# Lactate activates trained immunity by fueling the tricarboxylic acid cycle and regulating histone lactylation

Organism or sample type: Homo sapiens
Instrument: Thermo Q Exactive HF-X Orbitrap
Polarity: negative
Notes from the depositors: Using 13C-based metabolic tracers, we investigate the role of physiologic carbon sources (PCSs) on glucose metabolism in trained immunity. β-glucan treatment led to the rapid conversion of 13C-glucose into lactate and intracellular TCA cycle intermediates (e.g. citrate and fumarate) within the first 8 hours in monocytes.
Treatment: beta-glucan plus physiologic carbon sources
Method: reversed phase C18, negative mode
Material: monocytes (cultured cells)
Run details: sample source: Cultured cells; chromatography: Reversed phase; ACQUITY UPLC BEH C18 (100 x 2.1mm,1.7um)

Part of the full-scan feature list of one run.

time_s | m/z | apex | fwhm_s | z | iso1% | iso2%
587 | 1002.571 | 3.6e4 | 4 | - | - | -
587 | 125.323 | 3.3e4 | 8 | - | - | -
587 | 283.228 | 3.0e4 | 7 | - | - | -
588 | 141.085 | 2.0e5 | 7 | - | - | -
588 | 119.072 | 1.9e5 | 4 | - | - | -
588 | 399.255 | 1.5e5 | 4 | - | - | -
588 | 409.237 | 1.0e5 | 4 | - | - | -
588 | 594.321 | 9.5e4 | 9 | 1 | 24 | -
588 | 538.294 | 9.3e4 | 5 | - | - | -
588 | 456.254 | 6.3e4 | 10 | - | - | -
588 | 141.087 | 5.1e4 | 7 | - | - | -
588 | 432.280 | 3.2e4 | 6 | - | - | -
588 | 321.244 | 2.8e4 | 4 | - | - | -
588 | 777.540 | 2.1e4 | 19 | - | - | -
590 | 522.284 | 1.7e5 | 3 | - | - | -
590 | 514.294 | 1.4e5 | 4 | - | - | -
590 | 775.533 | 1.3e5 | 13 | - | - | -
590 | 299.260 | 1.0e5 | 6 | - | - | -
590 | 347.260 | 1.0e5 | 4 | - | - | -
590 | 326.271 | 6.5e4 | 6 | - | - | -
590 | 313.218 | 5.3e4 | 6 | - | - | -
590 | 141.336 | 4.4e4 | 7 | - | - | -
590 | 470.269 | 1.6e4 | 7 | - | - | -
590 | 648.354 | 1.6e4 | 7 | - | - | -
591 | 487.283 | 1.8e5 | 7 | - | - | -
591 | 265.218 | 1.1e5 | 3 | - | - | -
591 | 532.305 | 1.0e5 | 5 | - | - | -
591 | 691.541 | 8.8e4 | 9 | - | - | -
591 | 647.322 | 8.7e4 | 6 | - | - | -
591 | 578.311 | 5.0e4 | 3 | - | - | -
591 | 356.281 | 4.2e4 | 7 | - | - | -
591 | 297.153 | 1.1e4 | 5 | - | - | -
591 | 464.279 | 1.8e5 | 5 | - | - | -
591 | 376.253 | 1.5e5 | 5 | - | - | -
591 | 423.252 | 1.3e5 | 3 | - | - | -
591 | 405.268 | 1.3e5 | 8 | 1 | 26 | -
591 | 450.263 | 1.1e5 | 3 | - | - | -
591 | 572.301 | 5.4e4 | 8 | - | - | -
591 | 331.268 | 2.3e4 | 5 | - | - | -
591 | 339.255 | 1.7e4 | 5 | - | - | -
591 | 377.318 | 1.4e4 | 7 | - | - | -
591 | 185.082 | 1.3e4 | 5 | - | - | -
591 | 102.020 | 1.2e4 | 5 | - | - | -
591 | 151.062 | 1.2e4 | 5 | - | - | -
591 | 103.040 | 1.1e4 | 5 | - | - | -
591 | 167.056 | 7.7e3 | 5 | - | - | -
591 | 156.067 | 7.4e3 | 5 | - | - | -
593 | 377.260 | 9.4e4 | 7 | - | - | -
593 | 520.305 | 6.5e4 | 5 | - | - | -
593 | 124.008 | 2.7e4 | 7 | - | - | -
593 | 377.292 | 2.6e4 | 4 | - | - | -
593 | 457.247 | 2.2e4 | 7 | - | - | -
593 | 690.366 | 1.8e4 | 4 | - | - | -
593 | 105.020 | 1.8e4 | 52 | - | - | -
593 | 277.181 | 1.7e4 | 7 | - | - | -
593 | 775.601 | 9.1e3 | 5 | - | - | -
593 | 140.036 | 8.2e3 | 5 | - | - | -
595 | 585.306 | 1.5e5 | 6 | - | - | -
595 | 658.338 | 1.2e5 | 9 | - | - | -
595 | 352.286 | 9.7e4 | 5 | - | - | -
595 | 592.327 | 6.8e4 | 9 | - | - | -
595 | 283.265 | 5.0e4 | 116 | - | - | -
597 | 449.267 | 1.6e5 | 5 | - | - | -
597 | 327.276 | 1.1e5 | 8 | - | - | -
598 | 208.978 | 1.1e5 | 11 | - | - | -
600 | 303.799 | 1.1e5 | 16 | - | - | -
601 | 241.218 | 1.9e5 | 9 | - | - | -
603 | 548.336 | 5.7e4 | 9 | - | - | -
604 | 152.996 | 4.2e4 | 8 | - | - | -
604 | 196.038 | 4.2e4 | 17 | - | - | -
608 | 459.294 | 6.8e4 | 10 | - | - | -
608 | 836.587 | 4.4e4 | 14 | - | - | -
608 | 624.354 | 4.1e4 | 5 | - | - | -
608 | 191.020 | 2.2e4 | 8 | - | - | -
609 | 622.374 | 8.8e4 | 5 | - | - | -
609 | 375.255 | 6.4e4 | 6 | - | - | -
609 | 151.040 | 2.8e4 | 6 | - | - | -
611 | 578.347 | 1.2e5 | 5 | - | - | -
611 | 690.403 | 5.5e4 | 9 | - | - | -
611 | 602.347 | 4.5e4 | 19 | - | - | -
611 | 604.363 | 3.6e4 | 11 | - | - | -
612 | 590.347 | 1.9e5 | 8 | - | - | -
612 | 397.236 | 1.8e5 | 6 | 1 | 32 | -
612 | 437.268 | 1.4e5 | 7 | - | - | -
612 | 675.542 | 1.2e5 | 6 | - | - | -
612 | 327.606 | 1.1e5 | 6 | - | - | -
612 | 330.904 | 1.0e5 | 6 | - | - | -
612 | 676.546 | 8.4e4 | 5 | - | - | -
612 | 370.244 | 7.7e4 | 14 | - | - | -
614 | 76.564 | 1.1e5 | 8 | - | - | -
614 | 351.254 | 9.5e4 | 6 | - | - | -
614 | 550.315 | 9.2e4 | 10 | - | - | -
614 | 634.374 | 2.5e4 | 11 | - | - | -
616 | 352.294 | 1.9e5 | 9 | - | - | -
616 | 313.275 | 1.9e5 | 6 | - | - | -
616 | 620.359 | 1.9e5 | 5 | - | - | -
616 | 630.380 | 1.7e5 | 5 | - | - | -
616 | 628.364 | 1.7e5 | 5 | - | - | -
616 | 572.337 | 1.6e5 | 5 | - | - | -
616 | 576.332 | 1.6e5 | 5 | - | - | -
616 | 76.314 | 1.5e5 | 8 | - | - | -
616 | 743.490 | 1.3e5 | 8 | - | - | -
616 | 354.302 | 9.9e4 | 6 | - | - | -
616 | 727.531 | 9.9e4 | 11 | - | - | -
616 | 618.344 | 8.6e4 | 10 | - | - | -
616 | 582.342 | 7.9e4 | 6 | - | - | -
616 | 824.475 | 6.3e4 | 8 | - | - | -
616 | 820.524 | 6.1e4 | 6 | - | - | -
616 | 642.380 | 5.8e4 | 10 | - | - | -
616 | 367.286 | 5.8e4 | 11 | - | - | -
616 | 862.601 | 5.5e4 | 17 | 1 | 58 | -
616 | 121.030 | 5.5e4 | 169 | - | - | -
616 | 94.991 | 4.4e4 | 9 | - | - | -
616 | 363.258 | 4.4e4 | 18 | - | - | -
616 | 187.098 | 3.9e4 | 14 | - | - | -
617 | 701.507 | 1.9e5 | 9 | - | - | -
617 | 586.353 | 1.8e5 | 5 | - | - | -
617 | 852.509 | 1.5e5 | 6 | 1 | 46 | -
617 | 564.332 | 1.4e5 | 8 | - | - | -
617 | 562.317 | 1.4e5 | 8 | - | - | -
617 | 826.491 | 1.2e5 | 9 | 1 | 54 | -
617 | 128.036 | 1.1e5 | 29 | - | - | -
617 | 530.325 | 1.0e5 | 6 | - | - | -
617 | 580.363 | 1.0e5 | 9 | - | - | -
617 | 790.543 | 9.4e4 | 6 | 1 | 65 | -
617 | 402.295 | 9.4e4 | 8 | - | - | -
617 | 884.496 | 9.1e4 | 8 | - | - | -
617 | 242.176 | 9.1e4 | 6 | - | - | -
617 | 886.513 | 9.0e4 | 8 | - | - | -
617 | 208.977 | 8.9e4 | 8 | - | - | -
617 | 868.503 | 8.7e4 | 9 | 1 | 54 | -
617 | 93.821 | 7.9e4 | 10 | - | - | -
617 | 834.497 | 6.9e4 | 9 | 1 | 58 | -
617 | 842.487 | 6.8e4 | 8 | - | - | -
617 | 180.985 | 6.7e4 | 11 | - | - | -
617 | 850.492 | 5.6e4 | 11 | 1 | 50 | -
617 | 674.372 | 5.2e4 | 6 | - | - | -
617 | 112.972 | 4.2e4 | 9 | - | - | -
617 | 76.565 | 3.4e4 | 8 | - | - | -
617 | 127.015 | 3.4e4 | 22 | - | - | -
617 | 152.996 | 2.5e4 | 14 | - | - | -
619 | 518.325 | 1.7e5 | 8 | - | - | -
619 | 390.907 | 4.1e4 | 14 | - | - | -
619 | 271.228 | 3.6e4 | 27 | - | - | -
620 | 381.260 | 9.6e4 | 11 | - | - | -
620 | 705.556 | 5.4e4 | 21 | - | - | -
622 | 435.289 | 1.8e5 | 6 | - | - | -
622 | 491.314 | 1.8e5 | 6 | - | - | -
622 | 339.200 | 1.8e5 | 11 | - | - | -
622 | 405.268 | 1.7e5 | 22 | - | - | -
622 | 100.934 | 1.4e5 | 25 | - | - | -
622 | 94.321 | 1.1e5 | 11 | - | - | -
622 | 236.106 | 1.1e5 | 13 | - | - | -
622 | 125.001 | 8.4e4 | 13 | - | - | -
622 | 231.932 | 7.8e4 | 5 | - | - | -
622 | 94.571 | 7.6e4 | 5 | - | - | -
622 | 870.518 | 5.8e4 | 10 | 1 | 43 | -
622 | 376.928 | 5.2e4 | 13 | - | - | -
622 | 801.496 | 5.2e4 | 10 | - | - | -
622 | 129.020 | 3.5e4 | 23 | - | - | -
623 | 909.554 | 1.9e5 | 7 | 1 | 60 | -
623 | 70.565 | 1.6e5 | 5 | - | - | -
623 | 881.523 | 1.5e5 | 6 | 1 | 68 | -
623 | 186.882 | 1.3e5 | 5 | - | - | -
623 | 126.905 | 1.2e5 | 14 | - | - | -
623 | 166.970 | 6.4e4 | 13 | - | - | -
623 | 359.263 | 4.5e4 | 16 | - | - | -
623 | 186.114 | 4.5e4 | 21 | - | - | -
623 | 126.031 | 4.3e4 | 19 | - | - | -
623 | 191.020 | 3.4e4 | 7 | - | - | -
623 | 171.067 | 2.9e4 | 20 | - | - | -
625 | 684.413 | 1.1e5 | 4 | - | - | -
625 | 548.297 | 7.4e4 | 11 | - | - | -
625 | 185.082 | 2.2e4 | 25 | - | - | -
625 | 113.025 | 1.7e4 | 25 | - | - | -
625 | 156.067 | 1.7e4 | 83 | - | - | -
627 | 309.280 | 7.5e4 | 4 | - | - | -
628 | 385.308 | 7.4e4 | 3 | - | - | -
628 | 562.182 | 4.9e4 | 4 | - | - | -
628 | 498.381 | 4.6e4 | 4 | - | - | -
628 | 171.078 | 4.0e4 | 134 | - | - | -
628 | 325.239 | 2.2e4 | 11 | - | - | -
628 | 245.140 | 1.9e4 | 8 | - | - | -
628 | 173.082 | 1.9e4 | 16 | - | - | -
628 | 138.020 | 1.4e4 | 13 | - | - | -
628 | 142.345 | 6.9e4 | 3 | - | - | -
628 | 636.352 | 6.2e4 | 18 | 1 | 35 | -
628 | 224.070 | 5.8e4 | 3 | - | - | -
628 | 269.213 | 4.4e4 | 81 | - | - | -
628 | 476.315 | 4.0e4 | 4 | - | - | -
628 | 568.121 | 3.7e4 | 3 | - | - | -
628 | 853.512 | 3.7e4 | 10 | - | - | -
628 | 303.802 | 3.3e4 | 8 | - | - | -
628 | 568.611 | 3.3e4 | 3 | - | - | -
628 | 558.335 | 3.0e4 | 3 | - | - | -
628 | 133.107 | 2.6e4 | 68 | - | - | -
628 | 279.224 | 2.2e4 | 20 | - | - | -
628 | 158.979 | 1.3e4 | 12 | - | - | -
629 | 319.265 | 1.7e5 | 6 | 1 | 25 | -
629 | 590.347 | 4.9e4 | 9 | - | - | -
